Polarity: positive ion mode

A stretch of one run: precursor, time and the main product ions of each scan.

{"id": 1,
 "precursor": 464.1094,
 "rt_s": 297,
 "mz": [252.0725,162.0771,192.0502,253.0772,234.0597,136.0630,188.0560,206.0659,252.1166,254.0773],
 "RelativeIntensity": [100,24,15,9,9,9,8,8,3,2]}

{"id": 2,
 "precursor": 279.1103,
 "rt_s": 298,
 "mz": [176.9838,149.0231,202.9960,279.1062,153.9560,205.0185,136.9535,219.0590,118.9464,177.9868],
 "RelativeIntensity": [100,66,28,27,24,21,20,19,18,18]}

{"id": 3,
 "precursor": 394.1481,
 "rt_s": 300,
 "mz": [175.0400,130.0505,248.0551,204.0695,202.0512,247.0669,159.0931,230.0453,129.0324,156.0440],
 "RelativeIntensity": [100,79,49,48,44,37,34,32,31,31]}

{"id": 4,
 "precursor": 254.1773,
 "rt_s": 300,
 "mz": [195.1130,193.0865,194.1266,98.0587,125.0716,254.1781,195.1365,196.1168,167.1216,194.0874],
 "RelativeIntensity": [100,15,13,12,10,9,8,7,7,6]}

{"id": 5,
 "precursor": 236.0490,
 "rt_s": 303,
 "mz": [192.0662,176.9816,179.0707,91.0569,193.1350,175.0192,118.0841,177.0537,140.0811,178.9885],
 "RelativeIntensity": [100,68,58,49,36,34,31,30,20,20]}

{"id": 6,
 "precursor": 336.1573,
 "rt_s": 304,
 "mz": [292.1455,233.0742,203.0628,293.1474,293.1335,234.0731,292.1827,214.0804,233.1181,233.1025],
 "RelativeIntensity": [100,89,19,19,16,15,15,14,14,13]}

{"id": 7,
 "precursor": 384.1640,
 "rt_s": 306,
 "mz": [121.0766,250.1199,232.1098,251.1227,122.0773,104.0491,94.0670,145.0755,145.0727,186.1102],
 "RelativeIntensity": [100,80,42,18,14,10,8,8,7,5]}

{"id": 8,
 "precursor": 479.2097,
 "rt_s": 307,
 "mz": [417.1815,417.2139,272.1139,418.1823,461.2023,130.0667,182.0965,288.1330,121.0744,156.0387],
 "RelativeIntensity": [100,22,19,19,16,14,14,13,12,12]}

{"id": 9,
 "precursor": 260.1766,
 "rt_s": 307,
 "mz": [176.9843,113.0325,159.9682,202.1009,141.9589,169.0741,84.0448,84.9606,135.9431,194.9903],
 "RelativeIntensity": [100,55,46,36,33,33,25,24,24,24]}

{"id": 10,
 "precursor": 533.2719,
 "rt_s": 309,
 "mz": [515.2234,211.0877,369.1535,516.2235,241.0963,516.2184,212.0947,258.1263,386.1816,212.1011],
 "RelativeIntensity": [100,58,42,35,31,31,31,28,27,25]}

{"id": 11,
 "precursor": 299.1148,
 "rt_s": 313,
 "mz": [166.0722,167.0579,149.0454,153.0422,167.0797,121.0740,168.0604,136.0626,239.1008],
 "RelativeIntensity": [100,16,12,6,5,4,2,2,2]}

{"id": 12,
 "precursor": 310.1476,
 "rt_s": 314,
 "mz": [162.0550,166.0881,163.0625,84.0443,306.6796,292.1113,150.0208,235.0934,292.1273,138.0574],
 "RelativeIntensity": [100,36,21,17,14,14,12,12,12,11]}

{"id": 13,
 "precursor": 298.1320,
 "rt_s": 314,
 "mz": [166.0712,149.0458,167.0758,153.0390,167.0549,239.1242,296.0289,149.1751,244.1116,122.0544],
 "RelativeIntensity": [100,12,12,9,8,3,2,2,2,2]}

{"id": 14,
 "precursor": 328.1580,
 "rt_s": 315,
 "mz": [310.1284,292.1184,264.1199,166.0859,120.0812,132.0820,246.1115,178.0865,103.0545,105.0686],
 "RelativeIntensity": [100,67,42,33,28,19,17,17,16,11]}

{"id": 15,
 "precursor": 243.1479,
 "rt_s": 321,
 "mz": [127.0499,155.0163,186.1134,137.0448,84.0825,118.9390,124.0770,166.1408,141.0630,155.0784],
 "RelativeIntensity": [100,37,33,28,26,26,25,25,24,23]}

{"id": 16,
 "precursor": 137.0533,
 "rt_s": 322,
 "mz": [110.0356,120.0466,112.0434,119.0425,109.0753,119.0325,82.0705,104.8718,80.0322,134.9028],
 "RelativeIntensity": [100,55,35,29,26,24,12,12,9,8]}

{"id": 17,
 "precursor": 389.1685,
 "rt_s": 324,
 "mz": [84.0443,102.0555,371.1270,147.0488,323.0745,361.6840,129.1028,155.0798,300.1202,387.1664],
 "RelativeIntensity": [100,91,77,64,57,55,53,53,51,51]}

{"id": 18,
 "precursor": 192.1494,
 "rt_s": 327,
 "mz": [133.0648,105.0698,135.0423,134.0684,89.0355,103.0544,133.0890,89.0423,107.0484,106.0736],
 "RelativeIntensity": [100,80,32,24,18,15,14,8,8,5]}

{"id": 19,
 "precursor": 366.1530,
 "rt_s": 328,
 "mz": [220.0598,202.0490,103.0538,130.0503,84.0424,130.0609,219.0726,174.0552,348.1181,147.0430],
 "RelativeIntensity": [100,97,93,85,75,75,73,69,62,52]}

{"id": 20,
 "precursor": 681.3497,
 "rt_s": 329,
 "mz": [250.1202,121.0776,232.1119,433.2032,250.1485,187.0869,121.0861,432.1823,251.1240,647.6476],
 "RelativeIntensity": [100,37,21,17,16,14,13,12,12,11]}

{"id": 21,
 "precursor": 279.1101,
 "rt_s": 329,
 "mz": [176.9843,121.0755,149.0240,232.1101,250.1129,153.9552,219.0561,106.0644,121.0898,187.0823],
 "RelativeIntensity": [100,86,58,48,42,35,25,23,18,18]}

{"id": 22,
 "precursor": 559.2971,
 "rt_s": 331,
 "mz": [250.1190,121.0760,232.1069,310.1457,233.0926,251.1163,250.1501,232.1322,233.1129,238.1141],
 "RelativeIntensity": [100,32,28,27,12,11,9,6,6,6]}

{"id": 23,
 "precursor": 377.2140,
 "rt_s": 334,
 "mz": [250.1205,317.1545,121.0765,248.1581,171.0898,249.1529,358.1724,187.0989,143.0673,342.1602],
 "RelativeIntensity": [100,45,40,38,28,28,25,25,23,23]}

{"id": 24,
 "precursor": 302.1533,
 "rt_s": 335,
 "mz": [232.1063,213.1220,84.0807,91.0549,233.0885,250.1204,104.0488,113.0617,121.0719,239.1004],
 "RelativeIntensity": [100,91,81,71,64,59,56,55,55,54]}

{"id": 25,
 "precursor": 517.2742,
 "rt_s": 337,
 "mz": [250.1189,121.0769,232.1086,251.1216,187.0855,233.0940,233.1069,186.1024,130.0487,84.0439],
 "RelativeIntensity": [100,34,21,13,7,5,3,3,2,2]}

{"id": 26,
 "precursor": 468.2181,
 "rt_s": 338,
 "mz": [468.2233,129.1043,407.1044,121.0771,324.0834,160.0853,130.0665,163.0897,158.0580,98.1087],
 "RelativeIntensity": [100,79,67,63,57,56,55,52,49,47]}

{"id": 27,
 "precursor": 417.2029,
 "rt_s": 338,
 "mz": [232.1085,116.0669,187.0869,307.1180,417.1971,180.1013,243.0938,399.1694,170.0806,122.0595],
 "RelativeIntensity": [100,66,64,46,46,44,43,43,38,36]}

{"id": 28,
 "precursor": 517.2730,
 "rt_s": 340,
 "mz": [250.1190,121.0760,232.1080,251.1227,250.1425,187.0863,233.1089,233.0916,130.0496,250.1650],
 "RelativeIntensity": [100,34,23,11,11,6,6,6,3,2]}

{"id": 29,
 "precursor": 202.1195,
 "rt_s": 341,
 "mz": [187.0865,175.0866,136.9665,104.0513,107.0503,164.9845,160.0957,96.0438,161.0676,145.0748],
 "RelativeIntensity": [100,85,57,51,39,34,31,30,30,29]}

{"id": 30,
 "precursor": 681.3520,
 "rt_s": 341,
 "mz": [250.1199,121.0761,432.1955,232.1095,251.1220,499.2264,233.0882,412.1840,433.2067,500.2336],
 "RelativeIntensity": [100,40,30,28,13,10,5,5,5,4]}

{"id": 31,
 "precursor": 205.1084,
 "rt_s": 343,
 "mz": [187.0862,165.0358,145.0763,159.0917,91.0540,148.0771,165.0514,188.0944,93.0653,90.0436],
 "RelativeIntensity": [100,73,40,30,28,24,23,22,20,20]}

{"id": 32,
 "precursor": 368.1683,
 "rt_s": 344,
 "mz": [149.0695,350.1271,84.0446,159.0910,224.8976,261.0891,332.1255,343.2007,278.0908,114.0911],
 "RelativeIntensity": [100,65,53,43,43,39,37,37,36,32]}

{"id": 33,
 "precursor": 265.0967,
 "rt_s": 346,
 "mz": [121.0651,250.1075,130.0490,138.0925,175.0871,203.0813,84.0440,91.0537,103.0540,221.1229],
 "RelativeIntensity": [100,41,25,15,15,12,12,11,8,8]}

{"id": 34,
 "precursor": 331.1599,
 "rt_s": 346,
 "mz": [185.0703,130.0648,186.0812,159.0934,170.0585,132.0800,105.0576,158.0956,170.0698,160.0736],
 "RelativeIntensity": [100,51,38,32,31,29,23,22,22,21]}

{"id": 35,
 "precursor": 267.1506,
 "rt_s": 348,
 "mz": [121.0648,250.1081,130.0498,138.0916,221.1275,84.0444,122.0687,103.0546,91.0541,251.1141],
 "RelativeIntensity": [100,38,22,22,17,17,14,13,9,6]}

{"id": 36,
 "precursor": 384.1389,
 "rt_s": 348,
 "mz": [252.0735,162.0773,188.0563,192.0523,253.0762,136.0623,148.0607,234.0616,206.0671,163.0793],
 "RelativeIntensity": [100,26,19,13,13,11,8,7,4,3]}

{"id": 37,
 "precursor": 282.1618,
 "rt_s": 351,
 "mz": [121.0760,232.1076,109.0646,136.0759,120.0457,106.0648,137.0844,233.0916,233.1108,84.0436],
 "RelativeIntensity": [100,66,64,58,41,40,37,32,27,22]}

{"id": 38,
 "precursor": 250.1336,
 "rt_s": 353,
 "mz": [193.0909,121.0760,233.0912,119.0839,232.1126,161.9584,175.0768,187.0860,116.0686,115.0539],
 "RelativeIntensity": [100,59,58,56,48,35,35,28,27,20]}

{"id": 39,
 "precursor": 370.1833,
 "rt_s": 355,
 "mz": [252.0701,253.0717,324.1615,334.1407,252.0929,84.0835,121.0745,250.1240,213.1259,206.0958],
 "RelativeIntensity": [100,49,45,39,34,31,31,29,28,27]}

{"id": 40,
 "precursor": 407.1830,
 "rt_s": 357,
 "mz": [261.0894,132.0747,121.0807,405.1308,131.0749,84.0443,162.0580,367.1662,153.0585,283.0988],
 "RelativeIntensity": [100,50,44,40,35,33,30,29,29,29]}

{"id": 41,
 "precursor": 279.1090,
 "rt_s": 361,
 "mz": [176.9837,149.0220,153.9534,202.9978,149.0327,158.9758,136.9554,219.0528,118.9416,150.0278],
 "RelativeIntensity": [100,84,65,55,35,33,31,29,25,25]}

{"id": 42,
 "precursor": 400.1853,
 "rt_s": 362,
 "mz": [264.0984,271.1203,120.0452,130.0493,135.0548,151.0739,254.0898,246.0889,264.1143,265.0959],
 "RelativeIntensity": [100,31,30,22,22,22,19,18,16,15]}

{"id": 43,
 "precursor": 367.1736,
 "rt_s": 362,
 "mz": [349.1355,229.0966,188.0716,332.1127,146.0603,144.0820,276.1172,130.0663,331.1298,156.0840],
 "RelativeIntensity": [100,60,60,38,35,35,30,26,26,20]}

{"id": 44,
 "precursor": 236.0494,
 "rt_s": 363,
 "mz": [125.0033,176.9872,121.0756,217.1001,189.1028,177.0629,165.0337,129.0574,193.0319,135.0842],
 "RelativeIntensity": [100,80,70,59,57,53,50,36,35,31]}

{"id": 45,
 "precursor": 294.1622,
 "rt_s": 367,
 "mz": [122.0604,151.0636,167.0836,247.0726,84.0467,233.0938,150.0609,135.0569,120.0828,84.0441],
 "RelativeIntensity": [100,91,89,56,55,54,50,43,41,38]}

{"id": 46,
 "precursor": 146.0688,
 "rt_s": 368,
 "mz": [118.0649,91.0539,144.0797,117.0590,89.0372,143.0738,115.0525,90.0434,119.0697,128.0516],
 "RelativeIntensity": [100,55,51,34,31,28,26,18,9,8]}

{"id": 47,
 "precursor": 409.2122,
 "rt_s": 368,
 "mz": [188.0708,205.0973,146.0600,189.0748,144.0808,206.1000,118.0654,159.0918,170.0602,132.0806],
 "RelativeIntensity": [100,51,40,13,10,7,6,6,5,4]}

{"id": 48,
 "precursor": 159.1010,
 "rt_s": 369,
 "mz": [132.0809,130.0657,117.0570,115.0558,142.0645,89.0378,117.0687,144.0800,103.0526,133.0812],
 "RelativeIntensity": [100,57,51,46,34,30,27,19,17,13]}

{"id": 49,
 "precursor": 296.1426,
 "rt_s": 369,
 "mz": [122.0602,167.0815,150.0553,151.0625,233.0925,135.0557,84.0445,120.0445,130.0497,201.0660],
 "RelativeIntensity": [100,96,93,71,65,59,58,43,33,28]}

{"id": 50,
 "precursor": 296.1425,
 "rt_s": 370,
 "mz": [167.0818,150.0554,151.0626,122.0603,135.0558,233.0926,136.0625,84.0446,130.0499,201.0663],
 "RelativeIntensity": [100,92,77,67,61,58,57,53,49,32]}

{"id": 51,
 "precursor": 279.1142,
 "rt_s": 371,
 "mz": [149.0224,176.9845,153.9534,136.9541,219.0563,232.1090,194.9988,122.0609,233.0940,150.0553],
 "RelativeIntensity": [100,95,46,36,35,32,28,28,26,25]}

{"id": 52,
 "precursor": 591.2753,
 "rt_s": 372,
 "mz": [296.1241,298.0946,167.0839,233.0901,296.1548,135.0573,297.1236,84.0452,264.0976,130.0495],
 "RelativeIntensity": [100,22,19,10,9,9,9,7,7,7]}

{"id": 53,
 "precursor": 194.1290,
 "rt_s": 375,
 "mz": [135.0451,107.0517,133.0660,136.0485,133.0777,105.0682,104.0496,84.0432,185.0999,192.1236],
 "RelativeIntensity": [100,39,24,16,16,15,14,9,9,9]}

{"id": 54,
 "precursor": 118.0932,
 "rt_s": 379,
 "mz": [96.0333,115.0562,89.0412,113.9766],
 "RelativeIntensity": [100,83,67,67]}

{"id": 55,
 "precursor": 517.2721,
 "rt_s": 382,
 "mz": [250.1186,121.0762,232.1077,268.1290,251.1239,187.0885,233.0943,186.1040,250.1532,251.1396],
 "RelativeIntensity": [100,51,32,20,9,8,7,6,5,4]}

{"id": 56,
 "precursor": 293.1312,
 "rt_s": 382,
 "mz": [182.0822,136.0777,165.0534,84.0445,91.0539,247.1073,183.0829,119.0498,123.0452,86.0937],
 "RelativeIntensity": [100,91,78,53,44,43,34,26,24,23]}

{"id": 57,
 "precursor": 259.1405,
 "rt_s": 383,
 "mz": [121.0761,106.0653,84.0449,94.0654,130.0503,232.1080,187.0861,91.0546,104.0499,233.0913],
 "RelativeIntensity": [100,53,44,29,26,24,18,17,13,13]}

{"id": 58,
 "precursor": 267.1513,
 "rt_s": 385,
 "mz": [121.0656,250.1064,84.0460,138.0900,139.0945,130.0499,130.0581,103.0608,103.0527,131.0563],
 "RelativeIntensity": [100,76,71,43,24,16,15,13,12,10]}

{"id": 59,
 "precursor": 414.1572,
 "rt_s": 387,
 "mz": [281.1002,267.0797,250.0542,136.0636,321.0901,268.0795,293.0928,182.0641,268.0638,282.1010],
 "RelativeIntensity": [100,82,52,50,33,29,24,24,23,23]}

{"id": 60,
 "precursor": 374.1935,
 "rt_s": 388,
 "mz": [168.0820,227.1185,210.0874,180.0823,356.1555,167.0755,193.0919,147.0753,212.1030,192.0838],
 "RelativeIntensity": [100,65,49,47,46,29,22,17,17,14]}
